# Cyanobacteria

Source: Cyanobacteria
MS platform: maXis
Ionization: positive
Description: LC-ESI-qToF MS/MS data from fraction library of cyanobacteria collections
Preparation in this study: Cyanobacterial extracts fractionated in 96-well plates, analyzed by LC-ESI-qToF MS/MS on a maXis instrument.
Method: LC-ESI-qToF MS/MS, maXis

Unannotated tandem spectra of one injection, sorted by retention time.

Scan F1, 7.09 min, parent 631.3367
245.076   18
327.155   100
328.158   18

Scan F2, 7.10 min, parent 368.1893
171.002   11
231.004   8
235.063   7
245.077   25
258.274   10
259.122   7
271.319   7
279.993   7
289.169   8
301.137   6
302.877   8
308.224   9
324.228   6
324.329   6
325.082   7
327.155   100
328.161   42
329.158   6
336.930   8
350.270   7
352.191   10
366.139   7

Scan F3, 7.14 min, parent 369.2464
101.058   82
131.083   98
173.138   87
211.001   80
214.916   67
229.111   82
232.926   78
250.941   67
259.161   85
310.191   67
324.311   100
327.155   49
327.232   80
328.161   76
331.222   91
339.206   100
350.338   73

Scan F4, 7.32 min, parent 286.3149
111.084   34
115.998   36
122.058   31
157.104   32
159.078   36
182.004   35
220.935   38
223.102   42
255.196   31
256.817   38
259.889   24
266.199   38
268.297   69
271.919   36
284.299   36
284.332   100
284.696   26

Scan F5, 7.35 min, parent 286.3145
64.939   13
111.046   18
132.055   11
133.045   14
141.124   14
157.086   13
161.105   20
187.180   12
203.912   16
205.136   11
213.181   11
215.171   9
218.000   13
218.924   13
220.934   14
240.927   9
241.178   12
251.200   12
258.889   12
260.091   12
268.294   23
270.170   11
284.299   26
284.327   100

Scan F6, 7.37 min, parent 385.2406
98.060   9
124.056   9
152.080   8
160.089   9
177.089   17
178.093   9
179.091   9
181.083   10
195.018   9
204.106   18
217.115   16
218.121   17
243.133   12
250.116   9
257.149   82
258.152   20
274.153   15
275.160   9
287.153   9
297.177   19
298.190   100
299.195   20
306.177   9
315.193   17
316.190   9
317.852   10
339.200   10
367.211   9

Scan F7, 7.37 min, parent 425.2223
192.939   26
235.134   37
251.923   43
276.865   39
277.959   41
283.167   29
287.176   32
288.914   45
296.198   36
309.270   26
311.163   28
339.086   33
365.195   100
367.143   28
376.909   35
379.220   36
403.136   28
407.186   30
423.216   61
423.283   32
423.422   33

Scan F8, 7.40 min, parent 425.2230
141.074   100
201.040   90
222.911   61
242.919   77
275.099   87
281.144   71
288.929   58
301.099   66
309.169   68
309.211   76
311.160   58
314.201   60
319.138   63
327.152   69
327.188   82
349.132   74
355.137   69
365.191   77
366.193   61
377.102   68
378.204   61
381.125   77
413.075   77
423.220   79

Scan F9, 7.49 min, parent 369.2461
121.062   13
129.055   16
197.008   14
214.911   21
235.131   15
237.162   19
255.912   21
258.268   19
263.101   18
267.090   13
270.314   14
280.927   13
281.040   13
289.224   18
301.210   12
304.233   14
321.207   13
323.208   17
326.196   12
327.149   13
341.244   13
342.986   14
366.243   21
367.097   16
367.150   14
367.181   16
367.224   100
367.356   13

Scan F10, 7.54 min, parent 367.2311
128.065   58
152.918   57
173.127   64
176.152   66
202.915   56
214.916   48
219.127   57
219.896   58
268.112   64
279.158   51
287.311   57
288.317   71
289.928   64
291.055   62
306.292   66
307.861   57
309.190   71
321.286   55
323.870   52
325.175   58
325.203   44
327.154   100
329.135   53
337.888   45
349.995   58
364.846   68
365.190   52
365.265   100

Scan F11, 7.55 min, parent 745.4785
121.020   6
161.057   5
177.085   6
178.091   10
181.084   6
207.110   6
217.120   10
218.125   23
230.128   7
231.134   6
235.125   13
247.127   6
250.116   5
258.155   6
259.124   7
260.133   9
299.160   16
345.234   6
346.244   7
367.221   13
368.226   7
369.224   5
383.261   11
385.233   100
386.237   15
402.229   5
403.195   6
745.476   6

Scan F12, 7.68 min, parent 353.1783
149.091   12
185.053   12
189.013   37
214.922   11
220.109   10
225.092   11
255.257   12
271.094   100
272.097   38
276.938   12
281.080   14
282.909   10
288.926   13
289.109   10
290.064   16
295.291   10
303.231   12
308.861   10
309.915   11
311.128   10
313.876   12
317.225   14
331.293   14
332.306   16
337.080   11
351.184   12
351.227   11
351.345   11

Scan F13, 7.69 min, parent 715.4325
121.027   6
161.098   6
173.007   6
179.065   20
189.012   29
190.022   5
192.934   5
214.126   6
221.103   6
259.126   11
269.150   5
271.093   19
275.169   5
299.163   8
300.162   5
339.196   8
353.171   100
354.174   18
355.177   6
383.218   5
385.165   5
385.235   81
385.841   5
386.233   21
387.240   5
450.306   6
711.463   5
713.446   6

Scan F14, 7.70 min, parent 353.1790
101.062   5
171.000   11
173.010   5
189.014   34
190.021   6
212.168   5
221.076   5
230.917   6
238.002   5
251.121   5
266.092   6
270.340   4
271.092   100
272.100   5
273.099   6
277.183   4
288.919   8
290.111   5
303.168   5
309.151   5
312.123   5
324.949   5
331.297   8
343.085   5
350.755   6
351.180   4
351.235   6
351.285   5

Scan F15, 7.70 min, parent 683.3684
171.005   5
189.013   22
190.015   5
271.092   20
353.171   100
353.307   6
354.172   26
371.179   5

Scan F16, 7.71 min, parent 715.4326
91.053   7
179.065   8
189.012   11
190.014   7
217.119   7
219.098   18
220.102   7
258.157   6
271.094   20
281.100   6
282.905   7
299.159   12
303.158   7
353.171   100
354.176   18
355.167   7
359.144   6
361.274   8
379.902   8
385.234   81
386.236   24
387.266   7
414.241   7
624.718   7
632.723   7
653.799   8
713.361   7
713.440   7

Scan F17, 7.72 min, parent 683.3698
171.004   10
189.015   12
226.946   5
271.093   12
273.099   6
301.133   6
310.174   6
321.227   5
342.908   6
350.886   6
353.169   100
353.300   11
354.172   28
355.180   7
355.278   5
357.181   6
394.185   5
406.294   5
413.272   7
457.373   5
474.364   5
476.846   6
507.734   5
522.824   5
539.831   5
593.774   7
595.803   7
615.444   5

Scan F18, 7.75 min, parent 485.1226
135.115   41
143.945   50
151.085   70
159.078   44
164.067   64
175.042   57
175.105   49
191.149   46
268.116   45
273.020   52
277.176   64
287.139   44
288.917   53
313.189   70
331.135   61
350.893   53
357.192   48
362.202   44
370.882   100
383.253   50
385.173   59
386.240   46
392.903   55
415.063   63
419.104   54
442.815   55
467.264   49
469.337   62

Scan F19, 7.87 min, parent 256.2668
102.088   72
124.009   64
125.098   66
154.082   64
187.038   92
198.920   79
199.145   67
210.984   75
212.916   84
221.920   100
227.971   66
231.050   59
234.948   71
237.189   66
243.058   77
251.137   59

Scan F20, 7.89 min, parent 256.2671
62.888   77
101.945   82
109.098   85
119.081   87
121.064   69
130.123   66
145.096   64
154.129   100
172.074   80
175.145   61
176.144   77
177.155   59
183.114   82
214.208   82
215.051   57
216.926   64
223.128   62
236.932   67
240.156   67
240.265   54
241.024   57
250.941   69

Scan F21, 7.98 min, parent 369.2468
123.043   10
149.098   10
185.092   10
211.068   11
212.026   8
213.045   13
224.102   10
226.160   8
233.188   8
255.127   13
258.156   9
259.206   9
263.285   11
285.278   9
290.892   9
291.262   8
297.230   11
298.068   9
299.155   10
299.889   10
317.193   10
325.873   9
329.245   9
332.292   8
352.353   12
357.242   10
366.164   10
367.224   100

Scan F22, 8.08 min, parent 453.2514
206.114   7
217.125   7
225.086   8
266.030   6
267.275   7
299.088   5
315.121   6
349.250   5
353.249   6
359.248   6
369.238   6
370.238   8
375.224   13
389.242   100
390.247   32
395.348   7
404.879   5
405.259   6
407.201   6
409.232   6
411.206   8
412.205   8
419.140   7
436.238   6
450.178   10
450.312   6
450.740   5
451.234   10

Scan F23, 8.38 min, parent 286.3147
103.075   31
137.007   36
143.079   41
169.043   44
184.026   33
187.076   31
220.934   100
239.962   34
241.943   32
243.142   26
243.227   56
263.944   41
268.295   31
284.226   29
284.301   55

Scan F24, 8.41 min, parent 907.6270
149.054   10
250.068   10
267.197   9
288.922   9
323.204   10
430.924   14
435.033   10
465.295   100
466.296   30
467.049   8
467.302   23
467.531   11
468.271   8
471.222   8
477.308   8
483.299   8
484.330   8
489.997   9
506.363   9
609.809   8
683.446   8
772.845   8
790.032   12
797.198   8
805.802   10
825.687   8
861.370   10
885.765   10

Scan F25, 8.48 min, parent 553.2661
140.069   32
226.944   28
290.939   40
292.895   26
297.206   31
369.236   26
372.106   26
385.239   28
389.266   35
406.166   36
409.241   38
412.230   26
414.257   29
418.870   42
419.182   100
438.824   39
454.295   38
454.832   34
484.313   27
486.835   29
487.819   27
511.288   29
513.951   47
537.840   29
550.310   27
550.347   39
551.366   32
551.398   29

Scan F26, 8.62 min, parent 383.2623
100.076   75
203.065   64
211.108   69
255.120   87
265.187   73
283.883   66
286.307   78
291.126   61
308.102   55
343.133   59
345.127   100
366.361   63
380.433   66
380.791   78
381.202   61
381.234   77
381.293   67

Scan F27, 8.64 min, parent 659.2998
131.085   97
163.107   69
235.103   76
245.144   81
247.159   80
249.150   68
262.916   75
267.822   83
283.980   100
288.915   68
307.107   69
347.261   73
357.203   68
367.214   88
389.791   85
391.152   73
400.215   73
405.163   83
439.235   68
441.876   78
478.665   68
512.012   88
520.827   92
571.799   97
593.284   69
596.721   81
617.737   71
641.922   98

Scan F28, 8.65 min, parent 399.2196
129.971   82
156.137   69
189.090   71
241.193   58
243.068   61
252.915   94
257.104   69
263.924   60
274.185   61
285.209   73
286.960   66
341.203   97
350.997   60
355.216   60
364.219   68
365.150   71
366.650   76
368.138   85
376.657   90
380.658   100
380.976   77
396.322   56
397.273   69

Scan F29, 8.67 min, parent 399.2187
98.048   52
135.119   66
156.134   70
203.133   64
226.947   79
249.137   52
252.010   76
258.881   81
262.919   52
283.259   100
303.899   66
317.912   66
324.127   70
329.243   63
340.347   69
347.140   90
355.223   82
359.192   55
367.218   73
368.149   66
373.196   55
376.652   72
381.333   46
384.289   64
384.371   61
396.690   58
397.138   58
397.293   75

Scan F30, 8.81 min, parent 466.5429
145.904   65
179.118   64
204.936   75
214.248   52
226.953   51
227.142   59
242.286   64
249.084   81
253.102   55
262.929   78
265.119   75
268.125   100
298.139   62
333.115   55
336.291   62
357.207   64
362.277   55
387.191   54
393.873   59
397.270   51
403.319   68
418.211   57
442.186   51
447.286   59
463.273   52

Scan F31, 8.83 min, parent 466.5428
155.102   57
165.160   53
194.937   54
204.051   51
205.093   54
211.105   61
226.953   52
231.210   68
239.195   77
250.937   53
253.187   61
262.929   63
279.134   61
283.119   73
296.324   57
306.155   58
329.247   57
330.892   62
355.199   63
362.951   58
401.494   51
403.251   58
413.240   68
419.230   52
421.969   71
449.378   59
463.298   100
464.501   68

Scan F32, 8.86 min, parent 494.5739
186.106   49
201.096   62
220.934   57
226.952   100
270.309   44
288.922   88
289.922   80
295.099   56
306.184   47
321.143   57
328.230   54
356.922   74
357.253   56
397.255   57
406.399   53
414.002   59
417.200   54
423.181   51
423.279   59
449.791   49
451.282   49
462.317   46
463.293   46
473.364   49
475.297   52
480.759   48
491.337   54
492.545   53

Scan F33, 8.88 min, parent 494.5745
156.987   62
158.963   88
226.952   94
229.079   47
242.278   49
243.288   63
251.096   49
268.285   38
288.921   100
300.996   56
345.845   49
356.913   52
362.926   53
398.267   43
424.894   46
430.905   42
447.249   43
477.331   37
490.902   45
492.279   58
492.548   53

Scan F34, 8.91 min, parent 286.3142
171.111   7
218.924   8
220.933   12
269.091   6
269.218   6
279.910   5
283.988   5
284.289   7
286.310   100

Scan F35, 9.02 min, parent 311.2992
95.083   26
109.099   100
109.872   27
111.114   59
115.074   30
121.105   26
123.115   60
135.117   27
137.138   28
138.137   28
138.999   33
139.149   30
149.129   77
150.067   31
151.149   33
163.156   32
179.179   27
201.887   32
235.130   45
263.892   30
267.270   87
268.274   26
275.272   65
277.285   38
287.068   32
293.281   43
309.132   43
309.760   32

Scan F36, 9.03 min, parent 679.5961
109.021   7
186.070   8
220.180   10
226.952   13
227.950   8
239.102   9
249.153   8
287.108   7
303.261   8
311.247   6
333.272   6
334.254   7
336.291   7
338.774   11
349.285   7
351.284   100
352.285   46
352.322   7
353.290   10
362.934   10
369.228   6
375.253   7
392.177   7
423.880   7
460.879   7
514.962   8
605.300   8
677.445   6

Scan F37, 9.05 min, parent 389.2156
109.100   100
110.104   74
111.115   75
129.069   69
131.094   74
216.023   76
217.148   57
219.065   67
221.114   57
245.191   67
266.150   69
277.103   68
285.855   68
294.245   96
313.329   67
330.259   72
333.115   68
341.876   65
343.247   65
348.251   65
350.814   61
351.283   99
353.226   68
355.238   74
369.281   71
369.350   76
386.760   75
387.222   64

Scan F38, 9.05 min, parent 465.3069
135.049   79
159.030   42
171.114   41
203.068   56
218.161   36
225.169   39
225.259   49
233.166   46
239.087   53
243.278   48
258.904   38
341.781   49
353.187   54
385.832   44
389.210   36
407.257   41
408.229   100
409.226   53
419.308   45
428.251   49
429.327   51
442.328   37
448.288   36

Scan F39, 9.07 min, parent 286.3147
111.122   5
155.084   5
157.141   5
220.940   4
268.294   7
284.293   100

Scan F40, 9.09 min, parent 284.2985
107.084   58
116.106   74
133.061   71
145.093   71
149.137   100
154.080   85
180.947   84
181.154   74
186.062   76
187.888   81
200.899   89
216.914   74
217.116   84
218.941   73
247.244   65

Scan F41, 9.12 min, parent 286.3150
130.118   8
158.151   12
159.131   9
173.109   9
216.926   8
220.932   19
224.114   11
226.941   9
229.214   11
243.133   9
254.075   10
268.303   9
283.284   8
284.294   100

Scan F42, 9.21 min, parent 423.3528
157.099   35
169.115   34
178.129   41
216.929   46
220.931   36
222.912   39
233.154   42
258.188   49
288.921   100
313.203   34
352.233   35
353.104   48
362.274   42
369.244   33
372.732   44
382.206   33
407.371   36
421.296   51

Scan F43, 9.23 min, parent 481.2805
285.291   5
313.179   4
316.959   6
333.116   5
346.889   7
353.123   7
367.124   5
374.105   5
382.833   5
394.226   5
407.199   10
408.204   7
409.202   6
428.862   4
441.120   4
443.259   6
448.271   100
449.279   48
450.277   9
463.366   5
464.266   4
466.276   5
479.275   7
479.520   5
479.751   4

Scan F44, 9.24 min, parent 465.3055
147.114   19
173.093   20
213.007   21
218.135   17
226.951   18
242.280   21
262.865   20
270.157   18
271.195   21
314.180   20
335.146   18
337.267   20
351.281   20
390.307   20
391.226   67
397.302   22
409.232   24
417.275   44
418.282   37
428.150   17
430.765   18
432.294   100
433.306   57
434.304   17
447.299   18
449.310   20
460.146   18
463.242   17

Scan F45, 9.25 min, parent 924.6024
407.197   7
448.272   47
449.277   22
450.277   9
481.269   100
482.275   29
483.272   15
484.273   6
922.004   9

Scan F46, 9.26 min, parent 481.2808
144.097   4
226.956   6
273.132   5
345.175   5
380.259   4
407.198   21
408.198   6
423.209   4
424.139   4
448.272   100
449.276   39
450.273   11
450.734   5
451.265   7
464.266   9
479.279   9
479.541   4

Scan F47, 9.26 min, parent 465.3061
135.115   9
200.950   9
218.126   8
225.086   9
225.911   8
258.114   9
300.161   11
314.185   8
333.014   10
335.158   28
370.255   18
371.170   10
371.242   8
390.212   16
391.222   35
391.960   10
392.218   15
396.267   8
408.219   9
409.245   20
417.273   45
418.280   17
432.297   100
433.300   54
434.300   13
448.298   9
449.297   11
458.157   9

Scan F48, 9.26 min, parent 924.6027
226.947   6
407.198   6
408.196   5
432.293   4
448.271   35
449.275   15
450.276   7
481.270   100
482.273   36
483.274   9
484.271   8
922.015   14

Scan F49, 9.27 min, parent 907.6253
158.959   6
191.105   6
226.952   13
276.074   5
335.158   9
352.164   7
390.215   9
391.224   9
409.233   8
410.244   5
432.299   44
433.301   9
434.298   7
440.197   4
447.291   5
449.269   7
465.300   100
466.302   18
466.531   13
467.302   9
474.334   4
481.272   6
483.269   5
510.865   6
515.320   5
652.766   5
793.308   4
849.228   4

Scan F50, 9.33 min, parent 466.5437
242.286   50
244.296   35
264.922   33
303.672   45
308.862   35
391.233   42
392.228   61
396.082   34
401.799   47
418.270   34
428.051   38
432.297   100
447.288   44
447.330   35
463.333   36
463.384   37
464.267   34

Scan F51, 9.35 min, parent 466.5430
133.103   57
150.921   56
154.045   41
194.938   54
242.293   39
243.282   38
255.101   61
271.093   38
275.142   46
279.135   39
311.915   37
315.207   46
330.900   51
335.153   38
353.179   62
370.250   66
381.257   53
391.225   94
392.261   54
409.246   37
427.325   38
432.300   47
432.829   49
433.298   100
463.169   47
463.287   80
464.292   39
